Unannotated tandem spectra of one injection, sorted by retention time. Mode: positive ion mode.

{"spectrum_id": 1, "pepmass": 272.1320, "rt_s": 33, "moz": [121.0782,127.1447,137.0814,142.0834,156.0367,159.1178,159.1410,166.0950,187.1210,198.0845,212.1019,213.1017,229.1301,236.1016,254.1177,260.0693,270.2206,272.1326], "intensity": [7.4,6.8,7.2,7.2,8.9,7.8,11.0,28.5,7.0,10.5,100.0,11.8,7.0,6.8,6.8,6.8,7.0,74.5]}

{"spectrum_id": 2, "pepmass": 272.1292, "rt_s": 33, "moz": [86.0966,125.9632,134.0091,169.0950,186.1280,193.0972,194.1029,199.0531,212.0657,212.1017,213.1049,217.0056,221.0316,227.1343,229.1266,233.0436,236.1019,242.1174], "intensity": [4.6,4.9,4.8,6.2,7.0,5.9,5.8,5.8,8.6,100.0,6.1,4.9,4.8,6.7,28.7,7.7,15.9,6.8]}

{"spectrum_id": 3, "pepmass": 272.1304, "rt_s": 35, "moz": [125.1093,130.0856,140.1147,142.0822,144.0611,166.0961,167.1015,169.0910,178.0193,192.0584,207.0527,212.1015,213.1081,220.0188,226.1234,229.1228,266.9383,272.1339], "intensity": [8.0,8.3,8.0,9.4,8.0,52.0,8.6,7.7,8.6,10.0,10.0,100.0,19.1,9.1,7.7,7.7,12.3,75.4]}

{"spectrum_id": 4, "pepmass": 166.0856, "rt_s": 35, "moz": [84.9580,92.0484,94.0247,102.9702,107.0464,120.0789,120.9822,121.0815,124.0363,125.9882,131.0504,142.0038,142.9680,149.0553,150.0647,154.1103,166.0838], "intensity": [21.3,4.0,2.4,2.9,2.8,100.0,2.7,12.3,4.0,5.9,3.6,2.1,3.3,2.8,4.4,3.0,57.7]}

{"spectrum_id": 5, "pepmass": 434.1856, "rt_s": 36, "moz": [112.0965,173.0753,198.0711,217.0308,219.0273,223.0222,232.9191,234.0555,237.8774,284.1183,301.0579,302.9930,305.0745,311.0110,323.1514,416.1805,417.1584,434.1909], "intensity": [9.1,7.7,8.5,8.5,6.9,7.5,7.7,9.6,8.5,7.7,6.9,9.9,8.5,7.7,6.9,7.7,8.3,100.0]}

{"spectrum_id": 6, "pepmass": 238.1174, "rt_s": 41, "moz": [109.0994,125.0633,129.0892,136.0742,137.0656,161.0951,167.0892,167.1164,176.1101,181.0783,183.1125,193.0670,195.1108,196.1139,210.1223,233.0401,235.9208,238.1162], "intensity": [4.2,4.1,7.3,4.1,4.2,4.1,5.1,15.4,3.9,3.9,6.3,3.2,100.0,8.5,4.7,4.7,3.2,43.6]}

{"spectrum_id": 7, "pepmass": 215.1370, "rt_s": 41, "moz": [113.1072,116.0681,117.0600,126.9784,138.9986,146.8936,152.0681,164.9835,165.0874,167.1179,168.1320,169.0239,170.9334,181.1313,192.9971,204.8781,205.0337,215.1387], "intensity": [4.2,100.0,10.9,4.6,4.8,4.6,5.7,3.4,4.2,4.6,7.7,8.8,6.3,5.4,4.2,5.4,5.2,77.8]}

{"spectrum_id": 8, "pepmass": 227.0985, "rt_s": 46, "moz": [103.0317,105.9381,111.9517,114.9606,140.9589,181.0957,181.9450,181.9760,182.9487,186.9562,207.9771,209.0907,210.0709,210.1001,213.0090,223.0050,227.0972], "intensity": [10.1,5.6,7.3,6.7,7.5,40.5,8.4,8.1,7.8,9.8,8.9,100.0,7.8,6.1,7.5,6.7,17.0]}

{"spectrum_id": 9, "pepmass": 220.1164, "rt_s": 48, "moz": [85.0617,90.0525,95.0470,98.0225,100.0363,103.0761,104.0768,116.0339,124.0729,142.0848,160.0996,173.1292,184.0951,185.0995,195.1214,202.1055,218.1108,220.1155], "intensity": [4.9,36.7,2.1,3.2,2.7,2.8,1.8,12.9,3.9,5.4,2.6,1.7,10.1,2.7,2.4,25.2,1.6,100.0]}

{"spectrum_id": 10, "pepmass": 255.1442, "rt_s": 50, "moz": [154.0704,167.1167,195.1106,196.1163,210.1272,238.1164,239.1196], "intensity": [2.4,11.9,54.8,7.2,2.3,100.0,12.2]}

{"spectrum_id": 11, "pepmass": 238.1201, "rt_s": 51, "moz": [89.0568,90.0522,95.0505,98.0602,113.0659,119.9587,125.0688,132.0794,167.1149,178.0902,183.9085,194.1170,195.1096,202.1085,220.1254,228.0553,229.0633,238.1179], "intensity": [9.1,9.6,12.0,17.5,9.6,14.0,7.9,10.2,17.2,7.9,7.9,9.1,100.0,9.6,11.1,12.6,8.8,72.2]}

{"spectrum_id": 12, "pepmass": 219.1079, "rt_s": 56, "moz": [87.0982,90.0536,98.0223,124.0713,142.0851,148.9467,151.8849,152.9698,159.1116,173.1261,175.0385,176.9296,184.0967,202.1044,203.7700,209.0796,217.1037,219.1103], "intensity": [7.5,100.0,12.5,9.3,25.9,8.1,14.0,9.0,8.7,17.1,10.3,12.2,27.7,67.0,7.8,10.6,89.4,49.5]}

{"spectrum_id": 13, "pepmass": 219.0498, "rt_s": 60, "moz": [113.0584,116.0016,131.0020,142.1201,178.9450,179.0012,182.0041,184.0996,184.9782,194.9927,199.9985,201.1159,213.0095,217.0983], "intensity": [10.4,12.5,14.6,14.2,15.4,12.1,13.8,22.1,10.4,10.8,18.8,13.8,13.8,100.0]}

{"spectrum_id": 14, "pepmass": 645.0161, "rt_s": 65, "moz": [196.0934,216.0635,308.9802,352.0166,369.9270,393.9921,406.1074,444.9388,460.9147,470.9903,498.8148,498.9956,515.4675,530.4748,562.8521,642.1341,643.1635,645.0098], "intensity": [41.5,37.7,50.9,39.6,62.3,39.6,58.5,66.0,35.8,90.5,35.8,64.1,60.4,58.5,58.5,37.7,64.1,100.0]}

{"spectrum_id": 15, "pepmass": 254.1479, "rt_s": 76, "moz": [120.0778,128.9918,133.0829,163.1298,167.1123,175.0705,175.1244,179.0096,180.0618,194.0950,194.1310,195.1134,196.1146,207.1059,209.0075,212.1363,229.0874,254.1484], "intensity": [7.9,7.0,5.4,4.4,8.9,4.2,9.3,5.8,5.4,4.4,8.4,86.2,13.5,4.6,4.9,9.6,5.4,100.0]}

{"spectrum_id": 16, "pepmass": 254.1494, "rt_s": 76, "moz": [84.0784,120.0771,125.0729,129.0964,134.0029,148.1104,151.0381,167.1183,175.1244,185.0291,195.1104,196.1109,207.0111,212.1366,213.0009,231.9304,232.0560,254.1485], "intensity": [5.0,6.2,8.4,9.4,5.0,5.9,4.2,25.0,6.2,5.0,100.0,17.8,4.2,19.5,4.9,13.3,4.4,94.3]}

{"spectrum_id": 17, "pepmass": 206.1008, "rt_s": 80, "moz": [87.0423,115.0408,118.0625,128.9795,130.0658,130.9988,143.0693,144.0764,145.0983,146.0592,147.0595,160.0740,166.0943,177.0123,188.0692,189.0670,200.9897,206.0996], "intensity": [6.6,4.4,16.0,4.2,10.7,4.4,6.1,9.6,4.4,39.8,4.1,5.5,4.2,4.4,100.0,18.8,5.9,6.1]}

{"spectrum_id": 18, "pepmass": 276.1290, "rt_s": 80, "moz": [118.0630,130.0434,136.0726,145.0589,171.0677,174.9497,185.0761,206.0672,217.0778,218.1449,236.9520,240.1722,251.9506,253.9612,256.0713,259.0247,274.0256,276.1328], "intensity": [5.9,6.1,4.2,5.7,9.1,6.1,6.9,6.9,5.4,5.4,5.9,9.1,9.8,6.6,8.8,4.9,4.9,100.0]}

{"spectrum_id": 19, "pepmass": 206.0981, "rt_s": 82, "moz": [109.0994,115.0503,117.0558,118.0623,119.0670,132.0793,142.0628,144.0800,146.0594,147.0647,159.0923,160.0788,170.0602,182.9610,188.0684,189.0729,191.0332,206.0980], "intensity": [2.3,3.6,2.2,7.2,3.8,3.8,3.6,5.6,31.7,4.1,6.0,3.3,5.4,2.1,100.0,11.4,2.2,2.0]}

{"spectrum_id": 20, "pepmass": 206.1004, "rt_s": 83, "moz": [113.0099,117.0532,118.0609,119.0691,130.0628,132.0770,142.0639,143.0681,144.0809,146.0589,147.0629,151.0107,159.0888,169.0822,170.0559,188.0689,189.0481,189.0732], "intensity": [3.0,4.8,14.2,4.5,6.5,6.3,6.6,4.7,5.2,33.7,4.9,2.9,8.6,3.5,6.2,100.0,3.3,7.0]}

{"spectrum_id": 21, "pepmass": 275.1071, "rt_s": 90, "moz": [117.0556,129.1033,139.0378,156.0974,158.9304,165.0494,176.9947,180.0157,194.9800,203.9541,204.0127,205.0456,219.9768,231.0839,247.0828,250.9833,265.1429,275.1064], "intensity": [67.4,65.2,52.2,60.9,63.0,54.3,69.6,100.0,52.2,65.2,80.4,89.1,82.6,60.9,56.5,63.0,63.0,91.3]}

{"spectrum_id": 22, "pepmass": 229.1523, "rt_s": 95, "moz": [86.0939,87.0962,97.0606,97.9985,116.0682,120.9757,141.9579,145.9280,153.9526,181.9492,186.9507,186.9846,200.9562,202.2115,206.9392,211.9174,223.9039,229.1532], "intensity": [41.4,7.4,7.4,6.8,55.6,7.4,10.9,7.1,7.4,7.7,13.0,6.2,8.6,6.2,6.2,9.8,7.7,100.0]}

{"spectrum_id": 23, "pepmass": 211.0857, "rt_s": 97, "moz": [86.0968,87.1048,125.0329,149.0557,155.9678,168.0674,170.0152,182.9811,188.0803,195.1072,196.0609,196.1284,197.0703,211.0830], "intensity": [9.1,9.4,8.2,5.7,5.0,23.6,6.0,11.6,8.2,6.6,5.3,10.4,6.9,100.0]}

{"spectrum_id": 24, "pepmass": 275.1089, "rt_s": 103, "moz": [84.0431,117.9954,171.1169,186.9316,188.0674,216.1259,216.9809,217.1054,218.8544,229.1274,237.0605,239.1689,250.9422,275.1084], "intensity": [2.2,1.7,1.7,1.9,2.8,3.6,2.3,13.5,1.7,2.8,1.3,2.6,2.2,100.0]}

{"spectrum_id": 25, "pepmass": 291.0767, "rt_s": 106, "moz": [84.9577,132.0985,142.0836,173.0114,177.0399,179.0484,189.1161,204.9361,211.0537,218.0900,219.0335,221.0660,231.0801,233.0894,262.0514,265.0938,289.0886,291.0756], "intensity": [5.1,3.7,4.6,4.3,13.2,4.0,4.6,4.6,5.1,4.6,4.0,17.3,5.1,7.6,6.3,5.1,100.0,52.1]}

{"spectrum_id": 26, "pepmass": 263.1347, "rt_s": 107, "moz": [261.1288,263.1363], "intensity": [100.0,20.2]}

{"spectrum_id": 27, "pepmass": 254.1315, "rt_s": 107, "moz": [87.0423,89.0575,103.0369,107.0674,119.0686,121.0461,121.0831,131.0679,133.0842,134.0874,147.0640,151.0933,177.1075,191.0887,195.1248,207.1202,235.1140,239.1470], "intensity": [13.0,44.4,62.0,6.9,6.9,4.3,20.5,19.4,74.9,4.0,10.7,9.3,4.6,6.5,7.1,48.2,7.8,100.0]}

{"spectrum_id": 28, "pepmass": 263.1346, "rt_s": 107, "moz": [108.8766,156.9940,230.9459,261.1296,263.1346], "intensity": [2.7,2.0,2.4,100.0,28.2]}

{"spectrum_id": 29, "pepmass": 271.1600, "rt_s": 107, "moz": [87.0415,89.0577,103.0373,121.0846,131.0683,133.0849,147.0627,151.0936,163.0952,165.0760,191.0917,207.1218,208.1260,235.1132,236.1217,253.1268,254.1296,255.1308], "intensity": [8.4,13.8,31.6,6.8,11.5,14.6,10.8,2.6,5.9,2.3,3.8,38.2,2.9,19.6,3.0,100.0,8.3,2.7]}

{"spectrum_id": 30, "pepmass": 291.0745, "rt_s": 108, "moz": [115.0075,133.0123,145.0170,177.0422,181.0358,195.0594,202.0833,221.0710,231.0849,233.0893,243.9420,251.0780,259.0156,264.0044,265.1004,289.0878,291.0785], "intensity": [4.1,4.5,2.8,2.1,2.1,2.3,2.1,3.0,5.3,2.4,2.3,2.8,2.2,2.1,3.3,100.0,19.1]}

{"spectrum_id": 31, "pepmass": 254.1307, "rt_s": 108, "moz": [87.0411,89.0578,90.0597,103.0364,119.0697,121.0842,131.0682,133.0848,147.0618,151.0939,163.0945,177.1111,195.1234,207.1208,208.1263,235.1172,236.1205,239.1466], "intensity": [22.0,67.0,4.9,63.4,8.0,25.2,21.8,72.7,16.1,15.9,6.6,9.4,5.2,45.7,5.3,17.3,7.9,100.0]}

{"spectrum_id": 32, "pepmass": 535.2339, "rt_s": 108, "moz": [185.0689,229.1029,239.1481,261.1025,261.1298,275.1924,297.0906,298.0924,416.8565,439.9993,446.1118,473.5281,475.6983,484.7654,492.8963,503.5084,505.1054,509.9691], "intensity": [3.3,8.1,3.1,3.1,21.9,3.9,100.0,11.6,3.5,3.1,4.6,4.8,4.7,4.0,4.0,3.8,3.4,3.5]}

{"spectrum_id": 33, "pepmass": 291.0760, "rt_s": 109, "moz": [151.0234,177.0423,207.0547,221.0719,231.0829,232.0873,251.0727,257.9896,265.0970,275.0605,289.0875,291.0797], "intensity": [2.8,2.4,5.5,4.1,11.3,3.8,2.5,2.3,5.7,3.0,100.0,22.9]}

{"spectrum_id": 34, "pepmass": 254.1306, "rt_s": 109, "moz": [87.0426,89.0567,103.0365,104.0392,119.0681,121.0836,131.0674,133.0843,134.0860,147.0633,151.0934,163.0990,177.1068,195.1221,207.1211,208.1247,235.1134,239.1472], "intensity": [14.0,72.6,63.1,5.9,8.6,23.4,21.5,71.0,5.3,12.9,5.9,5.1,10.3,5.9,43.7,4.5,13.8,100.0]}

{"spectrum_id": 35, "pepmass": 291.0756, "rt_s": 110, "moz": [126.0863,133.0134,134.0290,159.0309,193.0392,205.0183,215.0029,221.0670,231.0816,232.0873,265.0916,277.0926,289.0867,291.0775], "intensity": [2.2,4.0,2.6,2.3,2.4,2.4,2.2,5.0,9.2,4.3,7.4,2.2,100.0,42.4]}

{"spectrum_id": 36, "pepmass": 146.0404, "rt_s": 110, "moz": [113.0359,116.9625,117.0320,119.9633,122.0203,124.0158,125.0127,126.0202,126.0412,133.0070,133.0302,137.0110,142.0360,146.0389], "intensity": [6.4,6.1,6.4,5.6,15.6,13.8,7.2,4.2,38.7,6.1,15.1,14.6,25.7,100.0]}

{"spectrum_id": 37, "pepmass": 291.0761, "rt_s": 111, "moz": [84.0779,174.1131,177.0513,191.0697,195.0551,203.0602,207.0476,215.9482,221.0688,231.0837,249.0221,250.9378,251.1110,265.0969,267.0801,289.0414,289.0884,291.0765], "intensity": [2.7,3.5,5.3,2.8,4.6,2.7,7.2,2.8,6.3,10.6,2.7,3.0,3.2,4.1,3.2,3.0,100.0,43.8]}

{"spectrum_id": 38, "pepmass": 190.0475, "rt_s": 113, "moz": [95.0575,121.0662,144.0437,156.9774,159.1128,162.0514,165.9850,190.0479], "intensity": [4.7,4.6,13.9,3.9,3.9,47.7,3.6,100.0]}

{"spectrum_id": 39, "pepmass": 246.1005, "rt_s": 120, "moz": [115.0530,135.9682,139.0731,140.9619,156.0769,167.0588,172.8753,174.0895,189.9526,200.1281,223.0524,227.1328,232.0347,234.1039,242.1246], "intensity": [79.4,85.3,52.9,55.9,52.9,67.6,88.2,100.0,91.2,76.5,70.6,70.6,97.0,100.0,67.6]}

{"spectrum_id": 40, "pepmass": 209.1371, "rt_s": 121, "moz": [83.0461,87.0423,87.0991,96.0431,125.9778,133.0857,134.0921,165.0031,168.0668,184.9680,184.9874,189.0672,190.9993,193.0810,196.0596], "intensity": [63.9,75.0,69.4,75.0,86.1,72.2,100.0,55.6,75.0,94.4,66.7,44.4,80.6,63.9,83.3]}

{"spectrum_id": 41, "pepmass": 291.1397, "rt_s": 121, "moz": [115.9561,131.0004,143.0651,146.9532,178.1264,185.0608,188.0747,190.0927,192.8913,224.9696,232.0592,233.0723,257.0317,261.0933,273.0405,273.1115,289.0924,291.1439], "intensity": [9.7,9.7,8.7,8.1,8.1,7.7,22.6,8.7,12.3,9.4,7.7,10.0,8.4,7.7,9.7,11.3,8.7,100.0]}

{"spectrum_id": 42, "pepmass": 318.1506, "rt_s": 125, "moz": [86.0965,116.0690,146.0583,154.0703,158.0754,190.0571,201.1173,219.1398,221.0401,227.1735,233.9964,267.3217,269.0114,295.1635,300.9904,316.1757,316.2159,318.1478], "intensity": [7.6,5.2,5.2,5.9,6.1,6.9,7.4,5.9,5.9,6.1,6.1,6.1,5.7,6.1,5.2,11.6,5.4,100.0]}

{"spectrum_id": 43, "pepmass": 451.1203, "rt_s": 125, "moz": [189.0928,189.9968,190.0566,195.0786,223.1563,260.0695,263.1241,313.0907,331.1621,338.8584,376.0352,389.0436,393.1588,395.1898,420.0533,427.1740,448.9972,451.1212], "intensity": [4.5,6.7,4.9,5.4,7.2,4.9,4.5,4.7,6.0,5.5,7.6,4.7,5.0,5.5,5.9,5.4,6.7,100.0]}

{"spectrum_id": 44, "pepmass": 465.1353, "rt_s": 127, "moz": [89.0588,136.0758,147.1133,175.9776,195.0616,222.1214,229.0244,250.9428,268.1206,283.1772,305.1617,331.8398,348.9239,361.0186,406.1461,431.4789,438.3687,465.1373], "intensity": [6.2,8.7,6.4,8.1,7.1,6.6,5.8,6.6,6.0,10.8,7.5,6.6,5.8,5.8,6.2,7.1,9.8,100.0]}

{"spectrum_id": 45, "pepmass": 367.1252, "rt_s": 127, "moz": [145.0146,163.0288,169.1905,188.8615,189.0417,205.0404,207.0530,208.0546,214.0017,233.0707,248.0577,251.0792,265.2883,277.0962,283.8052,321.1199,322.1240,365.1850], "intensity": [4.6,2.8,2.8,2.4,7.6,2.6,6.9,2.8,3.8,8.8,2.4,18.1,3.3,8.6,2.4,100.0,19.0,8.6]}

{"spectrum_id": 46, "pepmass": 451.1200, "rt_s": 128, "moz": [133.0761,147.1105,176.0988,203.0673,208.9310,215.0808,223.0649,229.0821,266.1716,284.1154,331.1677,333.0671,335.1351,336.9993,368.9767,387.3524,388.6634,451.1209], "intensity": [6.0,10.6,6.6,8.6,7.0,7.0,5.6,7.6,9.4,7.8,11.6,8.6,7.2,6.4,5.8,7.6,9.2,100.0]}

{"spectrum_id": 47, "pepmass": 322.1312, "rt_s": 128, "moz": [119.0862,135.9355,169.1800,175.0514,181.0955,187.1137,207.0560,227.1257,250.9371,251.0756,262.1332,263.1288,290.0626,293.9465,319.1338,320.0624,320.1381,322.1315], "intensity": [2.6,2.2,3.1,2.0,2.0,2.5,3.3,2.2,2.3,9.0,7.1,4.5,2.2,3.1,6.9,3.5,100.0,13.2]}

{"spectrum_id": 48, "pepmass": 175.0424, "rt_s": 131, "moz": [89.0034,103.0372,110.9416,113.9597,117.0356,120.0199,126.0407,127.0152,133.0284,142.0341,146.0402,146.0616,151.9387,155.0430,160.9826,170.0530,175.0424], "intensity": [2.3,1.6,1.7,2.2,2.0,2.5,1.6,2.0,10.3,1.6,11.6,1.5,1.4,28.9,1.5,1.5,100.0]}

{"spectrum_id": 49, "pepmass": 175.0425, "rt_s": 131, "moz": [85.0036,87.0416,88.9927,102.1216,107.0161,124.0257,125.9559,126.0425,132.9778,133.0289,135.0429,145.0143,146.0404,153.9551,155.0444,160.9886,170.9840,175.0430], "intensity": [1.6,1.6,2.2,1.6,3.4,1.8,1.6,2.2,2.4,6.2,2.1,1.2,17.0,1.3,31.4,1.1,1.8,100.0]}

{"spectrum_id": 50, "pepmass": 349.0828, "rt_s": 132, "moz": [149.1264,173.0110,177.9922,188.0692,195.0534,213.8282,221.0720,234.0971,239.0811,271.0883,272.1828,281.8320,291.0790,302.1218,305.0836,340.1381,347.1569,349.0793], "intensity": [7.8,7.4,7.6,8.4,13.9,7.6,11.0,6.8,8.4,7.6,7.0,8.0,9.8,10.0,8.8,9.8,15.5,100.0]}

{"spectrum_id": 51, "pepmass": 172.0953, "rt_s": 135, "moz": [79.0527,81.0686,83.0830,84.0797,84.9559,97.9896,105.9838,111.0396,121.9946,125.9604,126.0888,127.0913,129.9801,130.0052,130.0598,131.9983,150.0158,172.0959], "intensity": [4.8,5.5,3.7,3.3,10.3,4.1,3.6,5.2,4.9,4.9,76.7,3.6,3.3,8.8,3.4,3.3,5.2,100.0]}

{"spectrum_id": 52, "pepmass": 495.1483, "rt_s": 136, "moz": [86.0938,142.9413,180.0706,239.0828,258.7351,265.1017,278.1636,314.1718,347.9761,351.1859,375.2026,401.0385,454.3260,469.1424,493.1218,493.1710,493.2357,495.1490], "intensity": [1.7,1.8,1.8,2.0,2.1,3.2,1.9,2.6,1.9,1.8,10.7,1.7,1.9,1.9,2.7,4.3,2.5,100.0]}

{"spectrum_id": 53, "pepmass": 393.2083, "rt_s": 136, "moz": [104.9939,143.0797,146.0558,234.1418,235.0927,237.1185,238.0521,291.1172,304.0210,329.1841,333.0048,341.6940,359.1799,359.9291,372.1028,374.1728,376.1576,393.2122], "intensity": [12.9,10.3,9.4,11.0,23.2,10.6,9.4,11.6,13.2,15.8,10.0,11.0,11.0,13.2,9.4,10.0,13.5,100.0]}

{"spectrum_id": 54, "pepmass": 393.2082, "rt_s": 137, "moz": [133.0842,158.1121,166.1330,168.0624,178.0582,186.0422,189.0297,235.0867,241.0603,305.1664,313.0634,334.6895,335.1467,347.1768,371.1394,384.1429,391.1654,393.2080], "intensity": [5.2,10.3,6.6,5.2,7.8,4.8,6.0,6.4,5.0,5.2,5.2,5.6,5.2,8.6,6.2,6.8,6.0,100.0]}

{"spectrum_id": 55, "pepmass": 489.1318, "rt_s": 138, "moz": [159.0742,197.0711,198.0890,200.0297,220.0529,233.0642,237.0574,249.1388,251.0798,350.1110,393.2098,394.2151,409.1768,410.1759,424.2468,460.1073,487.1847,489.1294], "intensity": [5.3,5.6,6.0,5.1,5.3,11.2,7.0,5.8,6.0,5.3,56.5,17.7,24.9,8.8,6.3,5.6,12.8,100.0]}

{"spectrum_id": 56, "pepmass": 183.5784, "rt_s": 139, "moz": [100.9903,126.0404,139.0510,141.9544,145.0157,148.0554,159.9725,161.0635,163.0266,177.0472,181.0357], "intensity": [3.3,8.0,20.9,4.3,12.8,17.9,6.0,100.0,17.8,2.7,11.8]}

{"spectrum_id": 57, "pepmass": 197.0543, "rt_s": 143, "moz": [104.0307,107.0169,117.0376,126.0412,132.0398,133.0181,133.0346,134.0282,139.0509,146.0392,147.0488,148.0541,155.0449,167.0366,167.1055,168.0534,177.0401,197.0556], "intensity": [2.4,4.2,3.4,7.1,2.4,1.6,1.6,1.7,10.2,7.8,1.6,2.0,6.1,1.8,1.9,53.1,3.1,100.0]}

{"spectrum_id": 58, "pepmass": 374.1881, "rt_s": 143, "moz": [87.0421,89.0583,103.0371,103.0744,104.0401,133.0840,147.0625,163.0973,191.0891,235.1161,261.1289,279.1433,309.1528,310.1591,319.1352,355.1581,356.1620,372.1866], "intensity": [9.2,8.2,100.0,13.4,8.6,12.4,37.2,8.7,17.8,26.6,7.8,21.9,53.4,7.6,49.3,57.4,14.9,23.8]}

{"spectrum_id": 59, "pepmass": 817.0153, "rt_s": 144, "moz": [163.0143,221.0186,223.0135,238.9806,240.9824,415.9979,416.4961,416.9927,417.4952,417.9931,419.0025,420.0059,421.0001,422.0025,422.9967,616.0018,617.0016], "intensity": [3.1,9.0,3.9,8.2,3.8,4.8,3.8,11.1,3.2,12.6,100.0,14.1,80.7,14.2,17.9,2.4,2.9]}

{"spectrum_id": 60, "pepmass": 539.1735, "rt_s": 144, "moz": [142.9368,145.0052,163.0278,198.9980,239.0866,283.1114,287.1465,371.1676,375.1892,419.2255,420.2229,437.2303,438.2381,439.2459,450.9372,492.8734,537.1964,539.1735], "intensity": [1.7,3.9,0.9,0.8,1.6,1.3,0.8,1.4,0.8,11.9,1.9,1.3,1.2,1.1,1.0,0.9,1.0,100.0]}

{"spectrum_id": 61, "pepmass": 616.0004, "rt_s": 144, "moz": [127.0362,145.0037,163.0123,165.0100,201.0051,219.0166,236.9820,254.9459,309.0066,326.9801,415.9964,416.4917,416.9937,417.4928,417.9905,418.4919,418.9918,419.9887], "intensity": [12.2,13.8,21.6,11.3,11.7,17.6,15.0,8.6,17.6,27.7,69.2,13.3,100.0,27.6,75.9,22.9,26.2,13.9]}

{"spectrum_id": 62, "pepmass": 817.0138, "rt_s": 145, "moz": [163.0132,221.0163,223.0135,238.9833,240.9825,309.0049,415.9949,416.9932,417.4944,417.9927,418.4973,419.0028,420.0050,421.0002,422.0060,422.9955,423.9961,615.9997], "intensity": [3.1,5.6,2.4,7.0,4.1,2.0,5.1,11.7,3.4,11.9,3.1,100.0,16.4,83.5,11.6,19.0,2.5,2.1]}

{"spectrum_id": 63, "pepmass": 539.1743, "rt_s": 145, "moz": [145.0023,182.9746,193.0621,193.9341,198.9918,243.1188,283.1116,309.1238,371.2149,376.2031,377.1396,419.2243,420.2348,421.2298,437.2432,451.1276,537.1835,539.1750], "intensity": [5.9,0.9,0.9,1.3,0.9,0.8,0.8,0.9,0.8,1.0,1.0,14.7,3.5,0.8,1.5,1.1,1.1,100.0]}

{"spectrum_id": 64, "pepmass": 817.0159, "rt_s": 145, "moz": [163.0121,198.9921,219.0162,221.0181,238.9843,240.9829,415.9956,416.9919,417.4967,417.9902,418.4966,419.0027,419.4933,420.0057,421.0005,422.0041,422.9986,423.9993], "intensity": [3.1,2.0,2.3,7.1,5.9,4.4,4.5,11.3,2.8,12.7,3.0,100.0,2.0,15.3,86.7,12.1,17.9,3.6]}

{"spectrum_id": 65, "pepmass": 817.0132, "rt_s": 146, "moz": [163.0138,221.0175,238.9828,240.9796,326.9832,415.9968,416.9945,417.4938,417.9922,418.4968,419.0022,420.0038,420.9997,422.0042,422.9964,423.9992,615.0026,617.0040], "intensity": [3.3,6.9,7.6,4.3,4.2,5.7,14.1,2.7,16.4,3.6,100.0,13.6,77.0,11.0,21.6,2.8,2.7,2.7]}

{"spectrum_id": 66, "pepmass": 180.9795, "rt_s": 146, "moz": [75.9693,76.9769,81.0312,87.0067,99.0425,102.9917,109.0251,111.0393,117.0086,117.0630,121.0038,123.0775,127.0344,144.9998,152.9929,162.9707,163.9797,180.9801], "intensity": [17.9,78.5,32.4,11.3,9.9,7.9,28.5,7.9,22.9,9.6,8.6,8.6,11.6,23.8,10.6,15.2,8.6,100.0]}

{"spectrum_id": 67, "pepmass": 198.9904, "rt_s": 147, "moz": [76.9751,85.0259,86.0328,90.9935,94.0387,105.0045,109.0250,117.0117,118.9913,121.0026,129.0093,145.0004,152.9833,154.9712,162.9634,163.0127,164.9692,198.9925], "intensity": [6.7,100.0,6.5,12.5,3.2,7.8,4.8,2.3,3.2,17.0,6.6,2.9,2.8,2.7,3.1,2.1,3.2,12.8]}

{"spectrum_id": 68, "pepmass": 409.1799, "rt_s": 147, "moz": [89.0562,132.0948,179.1466,207.0625,213.0758,224.9634,251.0790,263.1323,275.0108,277.0912,293.0687,313.0653,349.1858,365.1343,380.1949,407.1892,407.2382,409.1816], "intensity": [1.2,1.1,1.2,1.8,6.8,1.2,3.9,1.1,1.3,1.3,3.3,1.2,3.9,1.8,1.1,24.2,1.4,100.0]}

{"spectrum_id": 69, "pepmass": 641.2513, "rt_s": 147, "moz": [89.0580,133.0836,134.0857,156.0097,177.1103,221.1367,271.0299,327.1994,371.2263,372.2293,373.2359], "intensity": [16.9,22.0,2.6,11.7,9.6,3.2,9.4,2.0,100.0,16.1,3.5]}

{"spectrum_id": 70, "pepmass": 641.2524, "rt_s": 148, "moz": [89.0575,133.0840,134.0873,156.0096,177.1105,271.0303,371.2261,372.2304,373.2287], "intensity": [14.1,19.7,2.8,9.0,11.8,7.8,100.0,16.6,2.6]}

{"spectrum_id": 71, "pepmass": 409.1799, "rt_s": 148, "moz": [349.1815,407.1877,409.1849], "intensity": [12.0,100.0,11.7]}

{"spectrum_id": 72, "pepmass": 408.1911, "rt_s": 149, "moz": [349.1822,350.1861,408.1917], "intensity": [51.7,8.6,100.0]}

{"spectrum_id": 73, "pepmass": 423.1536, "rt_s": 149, "moz": [145.0156,207.0530,233.0674,251.0802,277.0973,305.1576,321.1203,335.1339,363.1614,364.1661,365.1447,420.9946,421.1675,423.1546], "intensity": [2.3,7.2,5.1,3.7,6.2,2.0,4.1,2.8,15.9,2.5,3.2,2.3,100.0,70.3]}

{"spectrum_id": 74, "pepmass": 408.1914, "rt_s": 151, "moz": [349.1824,350.1852,408.1912], "intensity": [52.3,8.0,100.0]}

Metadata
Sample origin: Homo sapiens
MS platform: maXis
Study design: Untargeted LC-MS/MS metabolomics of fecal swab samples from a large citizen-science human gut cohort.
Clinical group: unhealthy (not otherwise specified)
Extract: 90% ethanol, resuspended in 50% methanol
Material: feces
Title: AmericanGut3K dataset
Keywords: Fecal
